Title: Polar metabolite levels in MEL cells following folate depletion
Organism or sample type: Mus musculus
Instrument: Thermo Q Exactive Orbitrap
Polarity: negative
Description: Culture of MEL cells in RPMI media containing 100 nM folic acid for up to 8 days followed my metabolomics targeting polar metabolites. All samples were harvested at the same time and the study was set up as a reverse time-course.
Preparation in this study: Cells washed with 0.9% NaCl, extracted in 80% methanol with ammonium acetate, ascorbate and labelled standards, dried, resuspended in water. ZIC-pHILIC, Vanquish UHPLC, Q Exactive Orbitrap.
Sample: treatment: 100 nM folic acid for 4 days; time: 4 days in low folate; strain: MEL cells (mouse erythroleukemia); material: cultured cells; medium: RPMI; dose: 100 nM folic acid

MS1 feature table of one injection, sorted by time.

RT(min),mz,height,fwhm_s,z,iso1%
20.19,266.893,4.3e4,6,-,-
20.19,144.067,3.1e4,29,-,-
20.19,858.522,2.6e4,12,-,-
20.21,117.955,1.1e5,50,-,-
20.21,160.944,4.3e4,15,-,-
20.21,256.897,2.3e4,10,-,-
20.24,116.994,4.2e4,4,-,-
20.26,235.122,3.6e4,57,-,-
20.29,120.973,4.5e5,130,-,-
20.29,210.927,8.7e4,59,-,-
20.29,192.916,2.3e4,37,-,-
20.31,161.945,4.3e4,53,-,-
20.34,89.025,4.8e5,24,-,-
20.34,190.036,4.8e4,59,-,-
20.39,134.048,5.5e4,8,-,-
20.41,602.678,2.1e4,20,-,-
20.44,101.025,2.6e5,15,-,-
20.51,90.972,2.6e5,30,-,-
20.54,382.819,7.2e4,20,-,-
20.54,464.765,5.6e4,20,-,-
20.54,162.941,3.5e4,30,-,-
20.56,112.936,8.2e4,37,-,-
20.56,448.791,4.3e4,17,-,-
20.59,120.973,3.7e5,14,-,-
20.59,90.972,2.6e5,21,-,-
20.59,110.025,2.5e5,21,-,-
20.59,99.009,1.5e5,17,-,-
20.61,128.036,2.9e5,12,-,-
20.69,154.948,2.8e4,38,-,-
20.74,110.025,2.6e5,5,-,-
20.74,134.048,4.8e4,23,-,-
20.77,116.929,3.1e5,21,-,-
20.77,128.036,3.1e5,12,-,-
20.82,110.025,2.8e5,8,-,-
20.82,101.025,2.5e5,17,-,-
20.84,120.973,3.5e5,6,-,-
20.94,116.929,3.3e5,11,-,-
